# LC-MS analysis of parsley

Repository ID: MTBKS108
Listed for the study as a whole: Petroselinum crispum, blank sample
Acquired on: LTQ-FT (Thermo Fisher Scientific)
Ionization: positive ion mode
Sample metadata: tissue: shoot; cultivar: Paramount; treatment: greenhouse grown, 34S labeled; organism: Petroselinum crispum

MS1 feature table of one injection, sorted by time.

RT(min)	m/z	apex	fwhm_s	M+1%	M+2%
59.52	859.265	2.4e4	21	47	-
59.60	765.223	2.6e4	19	35	-
59.75	801.260	2.5e4	18	42	15
59.79	1134.308	3.4e4	91	66	22
59.79	413.108	3.0e4	26	-	-
59.83	395.097	7.7e4	29	18	-
59.83	1117.283	3.2e4	91	59	-
59.86	436.124	2.7e4	24	22	-
59.97	183.086	2.6e4	70	-	-
60.08	309.133	4.7e4	24	17	-
60.08	675.358	2.3e4	13	40	-
60.42	1048.308	2.4e4	70	54	26
60.49	703.187	3.3e4	36	35	10
60.60	645.292	8.6e4	16	34	7
60.76	953.235	2.7e4	39	46	18
61.03	867.233	2.3e4	31	48	18
61.15	653.150	3.0e4	17	36	8
61.51	935.354	3.4e4	18	44	15
61.86	793.385	3.6e4	17	40	11
61.89	828.422	6.1e4	17	40	10
62.05	990.285	3.0e4	106	-	-
62.33	988.785	3.1e4	124	-	-
62.37	989.035	4.7e4	109	140	-
62.42	989.285	6.3e4	107	86	-
62.55	990.035	4.2e4	114	-	-
62.59	1114.528	3.3e4	15	53	21
62.63	557.767	3.8e4	13	45	-
62.67	244.191	4.3e4	10	13	-
62.84	1149.391	8.5e4	95	-	-
62.84	1113.373	5.9e4	82	-	-
62.88	889.898	4.2e4	60	-	-
62.92	890.299	5.3e4	65	15	-
62.92	919.113	4.8e4	75	-	-
62.92	919.714	3.2e4	80	-	-
62.92	890.699	2.4e4	65	-	-
62.97	890.098	5.3e4	67	20	-
62.97	1149.642	4.6e4	92	-	-
62.97	890.500	4.4e4	65	-	-
63.05	918.913	3.6e4	77	45	-
63.05	1147.890	2.9e4	80	-	-
